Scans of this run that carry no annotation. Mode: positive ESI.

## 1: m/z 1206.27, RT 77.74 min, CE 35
660.5465  2 | 979.6813  6 | 999.2767  7 | 1020.4314  5
1053.3524  19 | 1061.0701  3 | 1076.1256  7 | 1078.7689  4
1146.3333  12 | 1155.4678  4 | 1169.0415  3 | 1178.7374  6
1181.4307  11 | 1182.4431  11 | 1184.4318  12 | 1187.8621  100
1188.7537  17 | 1189.3876  3

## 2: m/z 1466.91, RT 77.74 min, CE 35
401.1363  48 | 773.6545  66 | 922.3394  100 | 945.7357  72
1391.7710  38

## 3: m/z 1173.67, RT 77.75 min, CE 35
990.4537  18 | 996.9175  11 | 1028.2523  47 | 1071.1329  8
1155.5314  100

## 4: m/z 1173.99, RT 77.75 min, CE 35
432.9310  3 | 739.4585  3 | 749.5162  5 | 750.6860  3
773.3194  3 | 853.3959  5 | 870.4260  7 | 887.5304  4
934.2617  10 | 953.6021  3 | 954.3082  17 | 960.1968  6
966.1444  7 | 982.2407  6 | 994.2175  4 | 1004.6067  3
1071.1299  10 | 1125.9531  34 | 1127.1038  7 | 1149.5992  9
1152.1025  14 | 1155.4482  100

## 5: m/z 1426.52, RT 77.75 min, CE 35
1099.9434  42 | 1201.5181  22 | 1255.3064  60 | 1299.4227  100

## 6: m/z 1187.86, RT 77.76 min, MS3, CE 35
541.1790  94 | 622.3127  100

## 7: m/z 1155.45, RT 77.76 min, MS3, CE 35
389.0034  36 | 660.5259  100

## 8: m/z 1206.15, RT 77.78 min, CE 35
767.1744  2 | 782.8826  2 | 918.6420  12 | 935.5341  2
975.2063  3 | 1008.3485  14 | 1050.1819  11 | 1078.6660  4
1089.2471  13 | 1109.4980  7 | 1158.4808  14 | 1187.9329  100
1189.0610  3 | 1190.1560  4

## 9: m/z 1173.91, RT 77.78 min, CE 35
495.2812  3 | 572.5995  3 | 714.6263  2 | 759.0927  2
895.9603  5 | 960.1949  9 | 999.5502  4 | 1004.2609  4
1010.7256  5 | 1065.3347  2 | 1071.5389  2 | 1101.4219  6
1115.7290  5 | 1125.9700  39 | 1127.0934  2 | 1142.0284  8
1148.3455  17 | 1150.5969  6 | 1151.8850  10 | 1155.5232  100
1156.5249  2 | 1157.9229  19

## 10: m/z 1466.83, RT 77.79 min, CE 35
826.1339  47 | 945.7222  29 | 1341.5095  38 | 1369.6868  14
1386.5121  100 | 1395.5963  51

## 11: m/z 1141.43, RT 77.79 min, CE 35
834.5046  19 | 961.9552  40 | 974.2800  3 | 995.8154  22
1031.8220  15 | 1095.7255  27 | 1097.5126  23 | 1123.1635  100

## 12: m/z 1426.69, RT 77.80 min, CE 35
770.1829  67 | 819.3988  42 | 1061.8959  100 | 1407.9486  70

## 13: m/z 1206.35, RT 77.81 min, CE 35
432.0500  2 | 964.8148  8 | 1029.1748  11 | 1035.2274  2
1046.9871  10 | 1048.3225  7 | 1055.5547  3 | 1082.0974  4
1146.5227  7 | 1158.4049  35 | 1181.5372  3 | 1187.8969  100
1188.8475  8

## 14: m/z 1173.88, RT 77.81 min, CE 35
749.3307  5 | 841.5193  2 | 954.6222  16 | 993.2511  6
1016.3748  7 | 1026.1315  10 | 1105.8330  8 | 1126.6240  4
1155.3711  100 | 1156.0042  10 | 1156.7719  9

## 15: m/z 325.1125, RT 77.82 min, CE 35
126.9507  5 | 137.1336  2 | 143.9323  3 | 144.8903  6
162.9551  5 | 192.9320  2 | 204.9477  5 | 211.2134  3
223.0494  4 | 247.1441  5 | 253.0144  10 | 258.9835  15
268.2397  90 | 269.2541  76 | 270.9706  27 | 278.8080  3
288.3445  11 | 288.9760  100 | 307.1707  32

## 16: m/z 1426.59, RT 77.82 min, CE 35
737.4314  58 | 1042.7024  55 | 1062.9669  100 | 1295.2378  60
1306.4719  36 | 1390.5227  32

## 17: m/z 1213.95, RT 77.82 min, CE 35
794.8677  50 | 889.1506  49 | 925.4200  27 | 948.1338  46
952.4403  31 | 958.7164  29 | 970.5930  42 | 974.1909  57
983.3950  27 | 1035.8468  60 | 1037.7065  24 | 1047.5637  28
1054.2078  27 | 1058.9108  35 | 1064.4722  25 | 1065.0750  33
1070.6455  40 | 1076.7747  54 | 1083.4373  100 | 1153.5728  27
1190.2457  33 | 1193.3542  43

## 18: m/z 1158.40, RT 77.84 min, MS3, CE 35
505.2499  100 | 676.6643  58

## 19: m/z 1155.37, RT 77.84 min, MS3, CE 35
328.2150  100

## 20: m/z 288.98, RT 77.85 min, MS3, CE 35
111.0658  11 | 127.1233  31 | 137.2683  15 | 177.0849  8
207.2207  13 | 224.9117  100 | 258.8472  8 | 261.0455  11
271.0648  27

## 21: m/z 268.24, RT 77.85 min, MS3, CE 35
212.0891  100 | 213.1155  6 | 252.1711  5

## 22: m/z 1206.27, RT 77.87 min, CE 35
450.4571  13 | 563.5428  9 | 858.2805  25 | 917.2678  26
941.6428  28 | 964.7656  39 | 970.5425  31 | 996.1129  9
1008.8583  57 | 1011.0579  10 | 1071.2255  9 | 1075.3782  18
1082.5032  44 | 1143.4509  14 | 1158.3115  52 | 1182.1504  4
1187.9380  100 | 1188.7479  8

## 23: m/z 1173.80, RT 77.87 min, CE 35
626.3772  9 | 669.2563  45 | 868.1936  5 | 878.3402  7
960.1704  75 | 981.1432  36 | 994.4951  8 | 1015.9200  54
1028.0957  34 | 1035.5991  37 | 1126.2993  97 | 1149.8256  99
1152.9041  80 | 1155.3228  100 | 1164.4636  21

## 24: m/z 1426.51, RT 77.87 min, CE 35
709.0190  21 | 866.0185  25 | 900.9846  25 | 1090.8591  74
1311.9543  100 | 1380.0118  22 | 1407.9261  12

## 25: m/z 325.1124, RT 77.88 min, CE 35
145.0395  14 | 183.1202  3 | 206.9157  3 | 211.2262  3
217.1220  6 | 221.9427  2 | 229.1571  3 | 231.1653  2
247.1067  11 | 252.8585  8 | 258.3170  6 | 258.9341  9
268.2070  100 | 269.2094  92 | 271.0137  27 | 279.1569  2
289.0976  75 | 307.1375  36

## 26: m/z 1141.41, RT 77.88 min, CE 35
626.7523  5 | 643.2981  12 | 826.1691  9 | 947.9514  21
974.2068  5 | 974.8420  4 | 991.9912  2 | 1093.7787  16
1095.4209  17 | 1105.4951  22 | 1117.3824  27 | 1122.8174  100
1123.4470  15

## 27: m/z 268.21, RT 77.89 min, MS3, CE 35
212.1088  100 | 252.0260  10

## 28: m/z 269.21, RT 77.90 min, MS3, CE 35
121.0160  2 | 212.0320  33 | 213.1454  100 | 225.3749  4
253.0645  2

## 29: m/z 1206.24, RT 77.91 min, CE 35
739.4377  4 | 850.5671  3 | 1002.5842  5 | 1058.3157  10
1079.2043  22 | 1146.0215  16 | 1149.9065  10 | 1158.5851  66
1159.5348  4 | 1171.7966  25 | 1182.8777  17 | 1184.1646  20
1187.9430  100 | 1189.2405  13

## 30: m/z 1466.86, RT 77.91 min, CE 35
689.6790  81 | 795.6415  49 | 857.4750  30 | 928.4927  36
945.3472  54 | 1121.7025  100 | 1336.5503  74 | 1341.7744  77
1448.5387  52 | 1449.6670  39

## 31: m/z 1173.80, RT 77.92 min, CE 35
867.6006  8 | 901.7283  3 | 954.4344  9 | 960.7131  10
969.4139  6 | 971.2869  9 | 993.4419  26 | 994.1537  3
1004.2251  7 | 1028.3536  4 | 1035.2644  9 | 1102.4432  12
1126.2139  34 | 1128.4739  4 | 1151.9857  28 | 1152.6193  7
1153.2695  8 | 1155.2660  100 | 1156.7004  3 | 1157.4675  4

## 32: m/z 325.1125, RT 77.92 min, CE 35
126.9393  2 | 144.8525  4 | 162.9193  5 | 183.9765  2
212.1084  4 | 240.9924  3 | 253.0154  5 | 258.3074  4
258.9559  6 | 268.1423  100 | 269.2273  45 | 271.0538  16
288.8051  52 | 307.1679  13

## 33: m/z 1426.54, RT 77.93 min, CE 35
828.7874  15 | 835.9420  16 | 844.9871  24 | 896.4657  40
1210.5510  17 | 1264.6936  90 | 1279.3635  100 | 1291.5927  50
1407.4166  61

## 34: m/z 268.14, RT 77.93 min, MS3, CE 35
184.0289  5 | 212.1156  100 | 234.0924  3 | 252.0569  6

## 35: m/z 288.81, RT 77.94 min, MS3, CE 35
194.8727  24 | 213.0709  44 | 224.5271  42 | 243.0450  100
247.1507  29 | 253.0995  93

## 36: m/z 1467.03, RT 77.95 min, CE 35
779.4360  100 | 1403.2854  54

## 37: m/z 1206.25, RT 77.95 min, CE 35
553.5862  6 | 667.4355  6 | 794.7516  8 | 891.0159  27
906.7732  12 | 953.2195  12 | 1008.1984  30 | 1010.1943  35
1144.1204  14 | 1156.9113  59 | 1181.9037  57 | 1187.8137  100

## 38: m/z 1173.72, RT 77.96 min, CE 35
449.9787  3 | 808.6034  5 | 895.3197  23 | 945.5903  2
982.7238  25 | 993.3237  34 | 999.2117  25 | 1009.2351  7
1022.3917  3 | 1028.4641  67 | 1035.0388  10 | 1041.3629  12
1085.5756  16 | 1088.5007  4 | 1100.4517  17 | 1112.2107  7
1122.5709  16 | 1126.0818  65 | 1155.2146  100 | 1155.9539  7

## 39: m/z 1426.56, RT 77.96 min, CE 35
802.6987  16 | 999.7426  19 | 1407.9774  100

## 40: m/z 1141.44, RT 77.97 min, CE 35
355.4047  6 | 643.0933  6 | 740.9079  6 | 749.5407  7
862.3867  6 | 915.7655  3 | 940.3043  17 | 1123.1155  100
1124.2837  4

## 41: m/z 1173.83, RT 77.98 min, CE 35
834.7848  8 | 1074.3611  3 | 1126.3188  5 | 1155.4176  100

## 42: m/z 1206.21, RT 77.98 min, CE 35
474.0045  7 | 521.0566  9 | 633.2284  16 | 684.7850  26
881.8080  6 | 953.4365  12 | 958.7140  20 | 1007.3481  11
1014.2869  14 | 1014.9189  14 | 1070.4097  20 | 1071.5801  9
1158.6331  8 | 1187.8857  100

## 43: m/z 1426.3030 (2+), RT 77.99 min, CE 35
1872.2347  10 | 1909.2371  36 | 1927.1653  80 | 1931.1902  17
1936.6683  53 | 1939.6063  12 | 1945.3651  18 | 1946.8230  66
1962.1565  16 | 1965.3162  54 | 1967.9252  10 | 1969.3776  8
1971.7450  54 | 1977.9884  20 | 1978.9500  52 | 1982.0465  13
1987.9305  10 | 1992.2802  25 | 1993.0558  22 | 1994.9105  11
1997.2494  16 | 1997.9166  100

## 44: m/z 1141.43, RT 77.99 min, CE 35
436.7174  11 | 493.8705  14 | 636.6600  15 | 643.2542  25
728.0519  30 | 840.5945  7 | 845.7050  31 | 939.2439  34
945.1570  30 | 1015.7903  11 | 1074.1823  35 | 1084.2629  16
1093.9988  33 | 1117.7670  48 | 1119.8330  11 | 1123.0292  100
1125.5828  14 | 1126.3817  7

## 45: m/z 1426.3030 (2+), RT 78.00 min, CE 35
1793.4420  8 | 1829.5392  12 | 1840.9174  24 | 1900.2371  8
1921.9279  11 | 1926.4900  15 | 1927.8923  51 | 1956.7150  12
1958.8503  34 | 1961.4252  13 | 1962.7394  100 | 1965.7032  9
1967.8365  38 | 1968.9562  27 | 1971.6237  7 | 1975.7325  18
1977.9338  52 | 1983.9286  15 | 1986.4467  56 | 1987.8956  9
1990.1549  38 | 1997.8474  67

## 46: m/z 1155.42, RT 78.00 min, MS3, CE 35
1115.2142  100

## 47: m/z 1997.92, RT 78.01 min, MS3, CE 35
1760.1829  5 | 1898.9260  6 | 1905.5549  11 | 1913.7974  15
1917.1628  31 | 1917.9331  17 | 1928.7317  25 | 1933.1062  27
1940.6492  21 | 1943.1382  11 | 1953.9932  12 | 1960.6848  19
1965.7395  100 | 1974.5176  44 | 1976.0688  6 | 1980.1599  5
1981.0593  8 | 1982.5706  52 | 1984.5496  50 | 1986.0256  10
1991.1406  7 | 1994.5232  11

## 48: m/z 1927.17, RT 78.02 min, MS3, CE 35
1785.6384  9 | 1804.1980  7 | 1805.7822  9 | 1842.4976  7
1843.8220  14 | 1848.1755  87 | 1858.0312  17 | 1862.9268  15
1867.7744  10 | 1875.7295  7 | 1879.0991  26 | 1885.8132  12
1888.9536  9 | 1892.7520  7 | 1893.7329  7 | 1903.8110  100
1909.7126  26 | 1910.8237  10 | 1913.7527  32 | 1915.1692  30
1916.2495  26 | 1919.5911  8

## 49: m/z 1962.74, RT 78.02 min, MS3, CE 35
1808.8960  2 | 1866.2070  3 | 1867.7092  2 | 1874.7146  3
1881.9768  2 | 1892.2305  17 | 1898.9851  10 | 1910.9580  4
1916.6050  11 | 1919.4211  100 | 1926.4875  2 | 1929.2183  3
1934.4749  2 | 1938.0891  3 | 1941.5234  66 | 1942.5803  45
1947.5574  10 | 1954.1113  3 | 1954.7310  3 | 1955.5896  31
1957.4631  9 | 1959.8997  8

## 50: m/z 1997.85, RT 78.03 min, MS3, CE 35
1898.3755  12 | 1901.6772  28 | 1905.0076  12 | 1914.3704  10
1916.6689  11 | 1917.4827  29 | 1935.7034  27 | 1942.8484  14
1945.6873  11 | 1949.9753  18 | 1952.9421  34 | 1953.7109  100
1970.2317  19 | 1971.6240  16 | 1975.4514  25 | 1976.7590  22
1979.5212  26 | 1982.0720  17 | 1988.0413  42 | 1988.6956  46
1989.8035  31 | 1993.8762  18

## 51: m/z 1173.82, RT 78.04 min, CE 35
361.4009  4 | 542.5731  4 | 546.9749  6 | 751.9008  7
755.2926  4 | 831.4915  5 | 844.5065  14 | 904.3601  6
954.5348  10 | 960.1587  9 | 966.1503  9 | 1013.4272  8
1028.2419  5 | 1047.3628  9 | 1101.8059  14 | 1106.2394  13
1125.7114  13 | 1126.3687  27 | 1131.2476  8 | 1152.3129  8
1153.0214  4 | 1155.3975  100

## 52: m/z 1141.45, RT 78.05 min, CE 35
547.3420  6 | 635.9984  10 | 739.3844  13 | 749.3073  4
804.7784  4 | 832.5734  5 | 894.4174  5 | 908.5848  6
946.3406  3 | 959.3463  13 | 963.1294  11 | 993.7417  14
1052.9172  8 | 1073.1802  10 | 1119.6367  26 | 1123.0543  100
1124.1586  12 | 1125.1471  4

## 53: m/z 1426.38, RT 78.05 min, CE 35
561.2194  17 | 1087.9727  29 | 1121.7798  54 | 1408.0162  100

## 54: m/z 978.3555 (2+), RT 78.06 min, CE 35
898.1221  15 | 960.4675  16 | 1126.1387  28 | 1770.0353  38
1836.6598  34 | 1855.0809  29 | 1875.2125  35 | 1876.2377  36
1883.5574  44 | 1897.3756  13 | 1906.7177  47 | 1908.8217  72
1913.5226  17 | 1914.1700  17 | 1922.3567  64 | 1927.9645  17
1941.2620  65 | 1945.1952  27 | 1946.6232  83 | 1948.3119  19
1951.6049  100 | 1955.6427  15

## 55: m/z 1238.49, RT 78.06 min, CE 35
990.3610  13 | 1011.9374  100 | 1183.8633  29 | 1219.7866  26

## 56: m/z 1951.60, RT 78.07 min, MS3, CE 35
1829.1113  18 | 1847.4861  10 | 1854.3293  100 | 1867.9961  21
1869.3567  11 | 1872.1396  11 | 1889.5161  83 | 1890.3489  15
1893.9114  16 | 1909.1963  12 | 1911.1931  27 | 1916.9861  11
1919.0854  31 | 1923.1208  12 | 1925.3503  11 | 1932.4167  30
1934.6296  16 | 1938.6838  14 | 1941.9202  46 | 1943.4353  20
1944.3279  11 | 1949.1443  11

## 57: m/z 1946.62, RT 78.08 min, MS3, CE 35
1743.0828  43 | 1753.1711  15 | 1764.3010  28 | 1799.4529  8
1825.6597  7 | 1857.5088  18 | 1864.1885  11 | 1873.8413  14
1888.3447  7 | 1890.4543  100 | 1904.5217  10 | 1909.8511  7
1915.0479  8 | 1920.0886  22 | 1921.1433  22 | 1924.6118  7
1929.4070  15 | 1931.1755  14 | 1938.8118  9 | 1941.9661  19
1943.6023  20 | 1944.6711  9

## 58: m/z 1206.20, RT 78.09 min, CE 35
734.5568  3 | 858.7311  8 | 900.6980  3 | 959.5621  6
980.9210  3 | 1052.7062  8 | 1076.7853  12 | 1107.6003  3
1132.8433  20 | 1158.4277  61 | 1159.5616  2 | 1178.5417  4
1187.9403  100

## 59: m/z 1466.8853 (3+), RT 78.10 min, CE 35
1885.4518  40 | 1898.6960  66 | 1899.9088  24 | 1913.8031  27
1914.4655  48 | 1926.8663  23 | 1932.9841  100 | 1939.6345  30
1949.0450  24 | 1953.9701  60 | 1958.8671  24 | 1961.1292  29
1962.3180  24 | 1963.9592  77 | 1965.4247  71 | 1971.3702  64
1974.0730  24 | 1976.3995  28 | 1990.8732  33 | 1994.4532  38
1995.1302  42 | 1998.7367  68

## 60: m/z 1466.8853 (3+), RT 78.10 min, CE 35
1832.4796  26 | 1918.2501  13 | 1932.1498  13 | 1936.8041  51
1941.5422  12 | 1961.0844  38 | 1963.3425  33 | 1964.8976  11
1966.6385  19 | 1970.9163  19 | 1976.3116  44 | 1977.9192  17
1978.6854  42 | 1979.9467  25 | 1981.1617  11 | 1983.1110  17
1988.5048  41 | 1990.0057  24 | 1995.3854  98 | 1997.6995  21
1998.7216  100 | 1999.6687  16

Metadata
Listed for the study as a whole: food metagenome, blank sample
MS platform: LTQ-FT (Thermo Fisher Scientific)
Sample: organism: food metagenome; food: Honey
Dataset: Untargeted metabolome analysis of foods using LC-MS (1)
